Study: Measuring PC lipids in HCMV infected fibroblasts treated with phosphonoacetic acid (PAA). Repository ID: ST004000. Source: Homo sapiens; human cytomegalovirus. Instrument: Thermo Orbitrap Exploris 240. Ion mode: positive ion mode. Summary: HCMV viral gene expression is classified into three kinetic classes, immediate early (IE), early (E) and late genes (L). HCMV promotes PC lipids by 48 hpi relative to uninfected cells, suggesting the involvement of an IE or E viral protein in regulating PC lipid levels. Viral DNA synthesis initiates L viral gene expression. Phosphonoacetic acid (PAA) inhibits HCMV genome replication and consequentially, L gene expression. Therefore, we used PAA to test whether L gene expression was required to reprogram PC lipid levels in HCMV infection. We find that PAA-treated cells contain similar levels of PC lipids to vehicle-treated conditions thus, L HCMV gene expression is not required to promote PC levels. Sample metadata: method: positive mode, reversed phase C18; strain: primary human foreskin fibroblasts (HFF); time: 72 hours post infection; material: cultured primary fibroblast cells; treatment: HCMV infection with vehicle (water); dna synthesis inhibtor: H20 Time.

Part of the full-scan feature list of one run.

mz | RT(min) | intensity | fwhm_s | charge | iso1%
226.199 | 12.53 | 9.8e4 | 13 | - | -
209.165 | 12.53 | 6.5e4 | 7 | - | -
682.650 | 12.55 | 6.0e5 | 7 | 1 | 52
687.605 | 12.55 | 4.2e5 | 10 | 1 | 45
857.757 | 12.55 | 3.7e5 | 5 | 1 | 67
766.742 | 12.55 | 3.6e5 | 10 | 1 | 62
725.700 | 12.55 | 2.8e5 | 10 | 1 | 38
873.731 | 12.55 | 1.6e5 | 4 | - | -
979.850 | 12.55 | 7.0e4 | 9 | - | -
838.837 | 12.55 | 6.9e4 | 9 | - | -
1012.926 | 12.57 | 3.4e5 | 21 | - | -
933.787 | 12.57 | 1.4e5 | 19 | 1 | 62
488.872 | 12.57 | 7.6e4 | 16 | - | -
762.712 | 12.58 | 8.3e5 | 5 | 1 | 45
725.621 | 12.58 | 3.7e5 | 5 | 1 | 53
790.743 | 12.58 | 3.5e5 | 5 | 1 | 65
916.832 | 12.58 | 2.7e5 | 8 | 1 | 79
971.883 | 12.58 | 2.7e5 | 11 | - | -
999.914 | 12.58 | 1.5e5 | 25 | - | -
741.595 | 12.58 | 7.7e4 | 4 | - | -
718.837 | 12.58 | 6.8e4 | 11 | - | -
804.759 | 12.60 | 5.9e5 | 6 | 1 | 56
776.728 | 12.60 | 3.6e5 | 6 | 1 | 78
680.703 | 12.60 | 1.2e5 | 31 | - | -
778.555 | 12.60 | 8.8e4 | 7 | - | -
544.137 | 12.60 | 6.3e4 | 10 | - | -
899.746 | 12.61 | 4.6e5 | 6 | 1 | 52
562.446 | 12.61 | 9.7e4 | 72 | - | -
266.223 | 12.61 | 8.4e4 | 12 | - | -
205.086 | 12.61 | 6.1e4 | 6 | - | -
1274.049 | 12.63 | 1.7e5 | 4 | 1 | 85
977.892 | 12.63 | 1.0e5 | 4 | - | -
240.232 | 12.63 | 7.7e4 | 10 | - | -
217.107 | 12.63 | 7.1e4 | 13 | - | -
517.446 | 12.63 | 6.8e4 | 17 | - | -
611.185 | 12.65 | 1.0e5 | 13 | - | -
708.665 | 12.66 | 1.3e5 | 5 | - | -
996.895 | 12.68 | 1.3e5 | 13 | - | -
1013.930 | 12.70 | 2.5e5 | 19 | - | -
830.775 | 12.70 | 2.4e5 | 7 | 1 | 62
934.793 | 12.70 | 1.1e5 | 6 | - | -
1010.909 | 12.70 | 9.6e4 | 16 | - | -
530.420 | 12.70 | 9.5e4 | 22 | - | -
726.712 | 12.71 | 7.7e5 | 5 | 1 | 56
954.848 | 12.71 | 4.6e5 | 11 | 1 | 73
925.762 | 12.71 | 4.1e5 | 7 | 1 | 46
788.728 | 12.71 | 3.3e5 | 7 | 1 | 65
1869.503 | 12.71 | 2.7e5 | 5 | 1 | 165
998.910 | 12.71 | 2.5e5 | 24 | - | -
751.637 | 12.71 | 2.2e5 | 6 | - | -
802.743 | 12.71 | 2.0e5 | 5 | - | -
1038.942 | 12.71 | 1.7e5 | 13 | 1 | 96
816.758 | 12.71 | 1.4e5 | 8 | - | -
1868.504 | 12.71 | 1.3e5 | 6 | - | -
274.274 | 12.71 | 1.2e5 | 13 | - | -
753.568 | 12.71 | 1.1e5 | 21 | - | -
596.609 | 12.71 | 1.0e5 | 29 | - | -
591.437 | 12.71 | 8.6e4 | 43 | - | -
790.558 | 12.71 | 7.2e4 | 4 | - | -
670.650 | 12.73 | 8.2e5 | 5 | 1 | 58
740.724 | 12.73 | 6.4e5 | 9 | 1 | 58
1065.883 | 12.73 | 3.0e5 | 5 | 1 | 79
691.579 | 12.73 | 2.9e5 | 4 | 1 | 49
894.884 | 12.73 | 2.5e5 | 6 | - | -
1345.199 | 12.73 | 2.0e5 | 4 | - | -
386.378 | 12.73 | 1.9e5 | 7 | - | -
277.180 | 12.73 | 1.4e5 | 29 | - | -
997.899 | 12.73 | 1.2e5 | 13 | - | -
640.662 | 12.73 | 9.1e4 | 13 | - | -
778.554 | 12.73 | 9.1e4 | 80 | - | -
724.534 | 12.73 | 9.0e4 | 22 | - | -
667.690 | 12.74 | 3.1e5 | 7 | - | -
810.790 | 12.74 | 2.6e5 | 5 | - | -
866.817 | 12.74 | 2.4e5 | 13 | 1 | 61
394.293 | 12.74 | 1.6e5 | 44 | - | -
852.838 | 12.74 | 1.4e5 | 4 | - | -
419.316 | 12.74 | 1.2e5 | 25 | - | -
593.598 | 12.74 | 1.2e5 | 19 | - | -
230.211 | 12.74 | 9.0e4 | 10 | - | -
610.624 | 12.74 | 8.6e4 | 93 | - | -
1349.281 | 12.76 | 7.0e5 | 4 | 1 | 105
1354.236 | 12.76 | 4.4e5 | 4 | 1 | 92
1000.925 | 12.76 | 4.1e5 | 9 | 1 | 77
566.570 | 12.76 | 1.8e5 | 40 | - | -
578.441 | 12.76 | 1.4e5 | 30 | - | -
577.421 | 12.76 | 1.3e5 | 24 | - | -
614.483 | 12.76 | 1.2e5 | 20 | - | -
1048.987 | 12.76 | 1.2e5 | 4 | - | -
562.402 | 12.76 | 9.4e4 | 23 | - | -
324.247 | 12.76 | 7.9e4 | 8 | - | -
544.138 | 12.76 | 7.0e4 | 9 | - | -
1014.942 | 12.78 | 6.3e5 | 8 | 1 | 69
717.595 | 12.78 | 5.2e5 | 5 | 1 | 47
972.895 | 12.78 | 5.0e5 | 11 | 1 | 77
1380.252 | 12.78 | 4.6e5 | 5 | 1 | 91
724.679 | 12.78 | 2.1e5 | 4 | - | -
942.848 | 12.78 | 1.6e5 | 9 | - | -
1024.926 | 12.78 | 1.3e5 | 9 | - | -
980.865 | 12.78 | 1.2e5 | 10 | - | -
592.457 | 12.78 | 9.5e4 | 26 | - | -
251.164 | 12.78 | 7.6e4 | 21 | - | -
986.910 | 12.79 | 3.8e5 | 10 | - | -
1091.898 | 12.79 | 3.2e5 | 5 | 1 | 93
935.804 | 12.79 | 2.8e5 | 5 | 1 | 57
458.420 | 12.79 | 1.8e5 | 20 | - | -
1026.942 | 12.79 | 1.1e5 | 16 | - | -
906.258 | 12.79 | 9.1e4 | 26 | - | -
908.258 | 12.79 | 6.7e4 | 10 | - | -
837.596 | 12.79 | 6.7e4 | 7 | - | -
836.806 | 12.81 | 5.5e5 | 6 | 1 | 85
892.832 | 12.81 | 4.3e5 | 10 | 1 | 69
920.900 | 12.81 | 4.1e5 | 6 | 1 | 56
878.854 | 12.81 | 3.0e5 | 6 | 1 | 66
906.883 | 12.81 | 2.5e5 | 6 | - | -
841.762 | 12.81 | 1.4e5 | 4 | - | -
700.253 | 12.81 | 8.9e4 | 46 | - | -
213.204 | 12.81 | 6.8e4 | 11 | - | -
210.185 | 12.81 | 6.1e4 | 21 | - | -
892.869 | 12.82 | 2.2e5 | 6 | 1 | 46
799.707 | 12.82 | 1.7e5 | 5 | 1 | 39
734.681 | 12.82 | 1.5e5 | 5 | - | -
981.866 | 12.82 | 1.1e5 | 12 | - | -
496.420 | 12.82 | 8.1e4 | 36 | - | -
556.254 | 12.82 | 6.9e4 | 6 | - | -
814.743 | 12.84 | 4.5e5 | 6 | 1 | 63
828.759 | 12.84 | 2.7e5 | 6 | 1 | 68
856.790 | 12.84 | 2.5e5 | 6 | - | -
842.773 | 12.84 | 2.5e5 | 7 | 1 | 50
857.794 | 12.84 | 2.4e5 | 4 | - | -
777.652 | 12.84 | 2.0e5 | 6 | 1 | 67
977.926 | 12.84 | 1.4e5 | 13 | - | -
790.558 | 12.84 | 7.5e4 | 10 | - | -
438.378 | 12.84 | 6.6e4 | 19 | - | -
932.899 | 12.86 | 1.1e5 | 10 | - | -
443.219 | 12.86 | 8.5e4 | 5 | - | -
904.869 | 12.87 | 1.8e5 | 7 | 1 | 49
918.885 | 12.87 | 1.2e5 | 8 | - | -
806.775 | 12.89 | 4.8e5 | 6 | 1 | 51
862.822 | 12.89 | 3.8e5 | 7 | 1 | 63
918.848 | 12.89 | 3.4e5 | 8 | 1 | 45
1944.520 | 12.89 | 2.3e5 | 5 | 1 | 125
946.916 | 12.89 | 1.7e5 | 7 | 1 | 79
1972.534 | 12.89 | 1.5e5 | 4 | 1 | 83
447.346 | 12.89 | 1.1e5 | 7 | - | -
651.866 | 12.89 | 9.1e4 | 14 | - | -
467.494 | 12.89 | 8.8e4 | 10 | - | -
743.611 | 12.89 | 8.1e4 | 5 | - | -
467.383 | 12.89 | 7.6e4 | 12 | - | -
764.728 | 12.90 | 5.4e5 | 6 | 1 | 71
792.759 | 12.90 | 2.6e5 | 6 | 1 | 54
778.744 | 12.90 | 2.5e5 | 7 | 1 | 79
981.278 | 12.90 | 1.3e5 | 4 | 2 | 114
497.381 | 12.90 | 8.7e4 | 56 | - | -
520.436 | 12.90 | 7.2e4 | 7 | - | -
727.636 | 12.92 | 2.6e5 | 8 | 1 | 56
999.915 | 12.92 | 9.5e4 | 9 | - | -
1003.946 | 12.94 | 1.1e5 | 7 | - | -
431.238 | 12.94 | 1.0e5 | 73 | - | -
550.410 | 12.94 | 8.0e4 | 8 | - | -
936.895 | 12.95 | 3.5e5 | 6 | 1 | 72
956.864 | 12.95 | 2.9e5 | 12 | 1 | 84
798.712 | 12.95 | 1.6e5 | 5 | - | -
1040.958 | 12.95 | 1.5e5 | 12 | - | -
944.863 | 12.95 | 9.1e4 | 13 | - | -
236.173 | 12.95 | 6.4e4 | 11 | - | -
964.926 | 12.97 | 6.3e5 | 7 | 1 | 62
922.879 | 12.97 | 5.6e5 | 6 | 1 | 64
950.907 | 12.97 | 3.9e5 | 10 | 1 | 74
885.788 | 12.97 | 1.4e5 | 6 | - | -
685.436 | 12.97 | 9.8e4 | 84 | - | -
213.204 | 12.97 | 8.5e4 | 11 | - | -
485.468 | 12.97 | 7.0e4 | 17 | - | -
355.070 | 12.97 | 6.0e4 | 21 | - | -
252.207 | 12.98 | 6.5e4 | 10 | - | -
1041.961 | 13.00 | 1.0e5 | 12 | - | -
794.774 | 13.00 | 9.9e4 | 5 | - | -
710.681 | 13.02 | 2.4e5 | 6 | 1 | 30
752.728 | 13.02 | 1.4e5 | 6 | 1 | 45
724.534 | 13.02 | 9.5e4 | 56 | - | -
715.637 | 13.02 | 9.2e4 | 4 | - | -
872.650 | 13.02 | 6.7e4 | 12 | - | -
888.839 | 13.02 | 6.4e4 | 9 | - | -
492.166 | 13.02 | 6.0e4 | 11 | - | -
962.911 | 13.03 | 6.2e5 | 7 | 1 | 74
298.211 | 13.03 | 5.9e4 | 12 | - | -
976.926 | 13.05 | 8.0e5 | 6 | 1 | 60
790.744 | 13.05 | 7.5e5 | 6 | 1 | 62
832.790 | 13.05 | 6.1e5 | 6 | 1 | 52
818.775 | 13.05 | 3.8e5 | 6 | 1 | 51
804.759 | 13.05 | 3.7e5 | 6 | 1 | 58
911.803 | 13.05 | 3.3e5 | 6 | 1 | 53
753.652 | 13.05 | 2.9e5 | 6 | 1 | 77
982.880 | 13.05 | 1.4e5 | 9 | 1 | 91
590.478 | 13.05 | 1.3e5 | 21 | - | -
544.138 | 13.05 | 9.1e4 | 8 | - | -
907.259 | 13.06 | 8.7e4 | 13 | 1 | 80
732.552 | 13.06 | 8.5e4 | 10 | - | -
712.486 | 13.06 | 6.7e4 | 23 | - | -
1019.787 | 13.08 | 1.4e5 | 5 | - | -
224.201 | 13.08 | 6.8e4 | 12 | - | -
498.244 | 13.08 | 6.4e4 | 17 | - | -
937.819 | 13.10 | 2.1e5 | 7 | 1 | 53
736.696 | 13.10 | 9.7e4 | 4 | - | -
533.403 | 13.10 | 7.6e4 | 17 | - | -
626.282 | 13.10 | 7.1e4 | 13 | - | -
953.794 | 13.10 | 6.0e4 | 6 | - | -
1016.958 | 13.11 | 6.5e5 | 8 | 1 | 75
974.910 | 13.11 | 5.7e5 | 8 | 1 | 78
430.914 | 13.11 | 5.2e5 | 476 | - | -
988.927 | 13.11 | 3.5e5 | 8 | 1 | 82
1018.287 | 13.11 | 9.4e4 | 5 | - | -
536.165 | 13.11 | 7.1e4 | 29 | - | -
1002.942 | 13.13 | 4.1e5 | 7 | 1 | 73
300.072 | 13.13 | 8.1e4 | 60 | - | -
1000.926 | 13.14 | 2.0e5 | 9 | 1 | 77
922.915 | 13.14 | 1.8e5 | 4 | - | -
447.347 | 13.14 | 1.2e5 | 11 | - | -
880.869 | 13.14 | 1.1e5 | 5 | - | -
908.900 | 13.14 | 1.0e5 | 7 | - | -
738.550 | 13.14 | 1.0e5 | 14 | - | -
821.190 | 13.14 | 6.7e4 | 15 | - | -
492.884 | 13.14 | 6.4e4 | 11 | - | -
894.884 | 13.14 | 6.1e4 | 4 | - | -
816.759 | 13.16 | 4.3e5 | 6 | 1 | 70
858.806 | 13.16 | 3.7e5 | 6 | 1 | 62
830.775 | 13.16 | 2.8e5 | 6 | 1 | 60
838.821 | 13.16 | 2.0e5 | 5 | - | -
779.668 | 13.16 | 1.7e5 | 5 | - | -
1015.946 | 13.16 | 1.1e5 | 13 | - | -
894.848 | 13.16 | 8.8e4 | 6 | - | -
964.838 | 13.16 | 6.0e4 | 8 | - | -
540.447 | 13.16 | 5.9e4 | 12 | - | -
958.879 | 13.18 | 6.0e5 | 8 | 1 | 70
844.790 | 13.18 | 2.5e5 | 6 | 1 | 72
624.847 | 13.18 | 8.7e4 | 57 | - | -
240.232 | 13.18 | 8.3e4 | 40 | - | -
262.152 | 13.18 | 7.3e4 | 32 | - | -
612.183 | 13.18 | 6.8e4 | 10 | - | -
719.436 | 13.18 | 6.4e4 | 10 | - | -
1042.974 | 13.19 | 2.4e5 | 9 | 1 | 93
948.932 | 13.21 | 1.8e5 | 7 | 1 | 76
1028.958 | 13.21 | 1.7e5 | 12 | 1 | 83
703.636 | 13.21 | 1.7e5 | 4 | - | -
740.728 | 13.21 | 1.7e5 | 5 | - | -
920.900 | 13.21 | 1.5e5 | 7 | 1 | 45
1004.954 | 13.21 | 9.7e4 | 13 | - | -
687.201 | 13.21 | 8.4e4 | 38 | - | -
963.835 | 13.21 | 7.8e4 | 8 | - | -
705.421 | 13.21 | 7.1e4 | 21 | - | -
864.838 | 13.22 | 3.7e5 | 6 | 1 | 65
906.884 | 13.22 | 1.9e5 | 6 | 1 | 72
745.626 | 13.22 | 1.6e5 | 5 | 1 | 63
805.550 | 13.22 | 1.5e5 | 51 | - | -
869.793 | 13.22 | 1.1e5 | 4 | - | -
726.502 | 13.22 | 1.1e5 | 21 | - | -
1008.895 | 13.22 | 7.9e4 | 10 | - | -
800.594 | 13.22 | 6.3e4 | 9 | - | -
729.652 | 13.24 | 8.2e5 | 6 | 1 | 52
780.759 | 13.24 | 6.6e5 | 5 | 1 | 62
794.775 | 13.24 | 5.4e5 | 6 | 1 | 56
920.865 | 13.24 | 1.8e5 | 9 | 1 | 48
1119.929 | 13.24 | 1.3e5 | 5 | - | -
438.379 | 13.24 | 8.9e4 | 11 | - | -
244.227 | 13.24 | 6.8e4 | 17 | - | -
640.663 | 13.24 | 6.2e4 | 10 | - | -
801.731 | 13.26 | 2.1e5 | 5 | - | -
762.712 | 13.26 | 1.9e5 | 6 | 1 | 59
306.290 | 13.26 | 8.5e4 | 48 | - | -
210.185 | 13.26 | 7.7e4 | 13 | - | -
530.420 | 13.26 | 7.1e4 | 23 | - | -
556.442 | 13.26 | 7.0e4 | 32 | - | -
485.467 | 13.26 | 6.8e4 | 10 | - | -
790.558 | 13.26 | 6.6e4 | 16 | - | -
800.728 | 13.27 | 2.5e5 | 6 | - | -
1055.298 | 13.27 | 1.4e5 | 6 | 2 | 187
842.775 | 13.27 | 1.2e5 | 6 | - | -
890.854 | 13.27 | 1.2e5 | 9 | - | -
226.159 | 13.27 | 7.8e4 | 10 | - | -
626.282 | 13.27 | 7.8e4 | 18 | - | -
946.879 | 13.29 | 1.9e5 | 7 | 1 | 72
1030.970 | 13.29 | 1.0e5 | 11 | 1 | 75
1026.942 | 13.29 | 8.0e4 | 8 | - | -
707.491 | 13.29 | 8.0e4 | 32 | - | -
760.822 | 13.29 | 8.0e4 | 20 | - | -
974.948 | 13.29 | 7.4e4 | 6 | - | -
324.247 | 13.29 | 6.4e4 | 14 | - | -
1068.989 | 13.30 | 1.1e5 | 6 | - | -
891.855 | 13.30 | 1.1e5 | 7 | - | -
574.447 | 13.30 | 6.4e4 | 4 | - | -
970.859 | 13.32 | 9.4e4 | 4 | - | -
531.462 | 13.32 | 7.4e4 | 34 | - | -
520.436 | 13.32 | 7.0e4 | 10 | - | -
806.775 | 13.34 | 3.3e5 | 7 | 1 | 57
984.895 | 13.34 | 2.1e5 | 10 | 1 | 70
467.382 | 13.34 | 7.5e4 | 38 | - | -
1027.946 | 13.34 | 7.3e4 | 10 | - | -
792.759 | 13.35 | 6.3e5 | 6 | 1 | 63
834.806 | 13.35 | 5.5e5 | 6 | 1 | 57
755.668 | 13.35 | 3.7e5 | 6 | 1 | 62
820.790 | 13.35 | 3.6e5 | 6 | 1 | 46
972.895 | 13.35 | 1.1e5 | 8 | - | -
237.196 | 13.35 | 9.2e4 | 25 | - | -
217.107 | 13.35 | 6.7e4 | 34 | - | -
718.837 | 13.35 | 6.6e4 | 27 | - | -
908.864 | 13.37 | 3.9e5 | 6 | 1 | 64
992.956 | 13.37 | 2.4e5 | 6 | 1 | 59
950.911 | 13.37 | 1.7e5 | 5 | 1 | 66
964.927 | 13.37 | 1.4e5 | 5 | 1 | 59
702.863 | 13.37 | 1.4e5 | 64 | - | -
311.234 | 13.37 | 1.3e5 | 13 | - | -
826.744 | 13.38 | 1.5e5 | 5 | - | -
443.219 | 13.38 | 8.9e4 | 15 | - | -
489.313 | 13.38 | 8.4e4 | 36 | - | -
575.175 | 13.38 | 7.9e4 | 21 | - | -
838.838 | 13.38 | 6.9e4 | 13 | - | -
355.070 | 13.38 | 6.2e4 | 5 | - | -
238.167 | 13.40 | 6.7e4 | 11 | - | -
211.194 | 13.40 | 6.3e4 | 24 | - | -
934.879 | 13.42 | 8.3e5 | 7 | 1 | 70
990.943 | 13.42 | 2.3e5 | 6 | 1 | 56
1092.807 | 13.42 | 1.9e5 | 4 | 2 | 115
1091.808 | 13.42 | 1.7e5 | 4 | - | -
939.835 | 13.42 | 9.2e4 | 6 | - | -
499.436 | 13.42 | 7.0e4 | 10 | - | -
1018.973 | 13.43 | 4.7e5 | 7 | 1 | 64
976.926 | 13.43 | 3.8e5 | 7 | 1 | 68
549.241 | 13.45 | 1.8e5 | 83 | - | -
544.138 | 13.45 | 8.4e4 | 14 | - | -
468.389 | 13.45 | 6.5e4 | 48 | - | -
498.244 | 13.45 | 6.3e4 | 28 | - | -
738.713 | 13.47 | 1.7e5 | 6 | 1 | 56
438.379 | 13.47 | 8.6e4 | 13 | - | -
221.117 | 13.47 | 8.0e4 | 13 | - | -
907.260 | 13.47 | 6.8e4 | 17 | - | -
860.822 | 13.48 | 7.2e5 | 6 | 1 | 63
832.790 | 13.48 | 5.3e5 | 6 | 1 | 56
1002.942 | 13.48 | 4.8e5 | 6 | 1 | 85
1044.989 | 13.48 | 4.7e5 | 8 | 1 | 93
846.806 | 13.48 | 4.7e5 | 5 | 1 | 51
781.683 | 13.48 | 4.2e5 | 6 | 1 | 62
803.739 | 13.48 | 2.3e5 | 5 | 1 | 59
965.851 | 13.48 | 1.3e5 | 7 | 1 | 76
556.255 | 13.48 | 9.5e4 | 15 | - | -
226.200 | 13.48 | 9.1e4 | 67 | - | -
705.421 | 13.48 | 6.4e4 | 7 | - | -
1016.958 | 13.50 | 2.9e5 | 8 | 1 | 85
547.418 | 13.50 | 6.9e4 | 17 | - | -
1030.972 | 13.51 | 3.0e5 | 10 | 1 | 77
562.402 | 13.51 | 1.1e5 | 37 | - | -
512.415 | 13.51 | 7.0e4 | 37 | - | -
560.871 | 13.51 | 6.8e4 | 15 | - | -
236.173 | 13.53 | 1.1e5 | 6 | - | -
991.866 | 13.53 | 1.1e5 | 6 | - | -
986.911 | 13.55 | 6.7e5 | 8 | 1 | 79
1071.005 | 13.55 | 3.5e5 | 7 | 1 | 65
1056.989 | 13.55 | 2.3e5 | 6 | 1 | 68
1042.973 | 13.55 | 1.9e5 | 7 | 1 | 78
764.728 | 13.55 | 1.5e5 | 7 | - | -
779.557 | 13.55 | 6.6e4 | 7 | - | -
790.558 | 13.55 | 6.1e4 | 16 | - | -
1028.958 | 13.56 | 2.8e5 | 7 | 1 | 99
866.854 | 13.56 | 1.3e5 | 5 | - | -
1010.911 | 13.56 | 1.0e5 | 17 | - | -
802.743 | 13.58 | 2.3e5 | 7 | - | -
1129.316 | 13.58 | 1.7e5 | 4 | 2 | 129
845.794 | 13.58 | 9.0e4 | 4 | - | -
489.313 | 13.58 | 7.1e4 | 10 | - | -
491.392 | 13.58 | 6.1e4 | 7 | - | -
1014.929 | 13.58 | 5.9e4 | 5 | - | -
886.838 | 13.59 | 7.5e4 | 4 | - | -
804.604 | 13.59 | 7.3e4 | 7 | - | -
738.550 | 13.61 | 7.9e4 | 27 | - | -
485.468 | 13.61 | 6.9e4 | 13 | - | -
712.486 | 13.61 | 6.9e4 | 11 | - | -
934.916 | 13.61 | 6.5e4 | 5 | - | -
892.869 | 13.63 | 1.6e5 | 6 | - | -
977.966 | 13.63 | 5.9e4 | 5 | - | -
922.858 | 13.64 | 2.9e5 | 5 | - | -
1012.927 | 13.64 | 1.4e5 | 12 | 1 | 80
768.759 | 13.64 | 1.1e5 | 4 | - | -
564.426 | 13.64 | 1.1e5 | 8 | - | -
453.478 | 13.64 | 8.4e4 | 30 | - | -
1097.021 | 13.64 | 8.3e4 | 6 | - | -
871.648 | 13.66 | 1.7e5 | 13 | - | -
324.247 | 13.66 | 1.2e5 | 19 | - | -
1059.001 | 13.66 | 1.1e5 | 13 | - | -
533.439 | 13.66 | 1.1e5 | 19 | - | -
496.420 | 13.66 | 1.0e5 | 19 | - | -
614.483 | 13.66 | 7.8e4 | 8 | - | -
773.657 | 13.67 | 3.4e5 | 5 | 1 | 53
948.873 | 13.67 | 2.7e5 | 6 | 1 | 64
974.911 | 13.67 | 1.5e5 | 8 | 1 | 88
735.701 | 13.67 | 1.2e5 | 5 | - | -
544.138 | 13.67 | 9.9e4 | 29 | - | -
719.436 | 13.67 | 8.6e4 | 49 | - | -
695.721 | 13.67 | 7.8e4 | 12 | - | -
991.924 | 13.67 | 6.1e4 | 6 | - | -
1487.422 | 13.69 | 4.9e5 | 5 | 1 | 118
828.759 | 13.69 | 3.1e5 | 6 | 1 | 55
1147.960 | 13.69 | 2.7e5 | 5 | 1 | 99
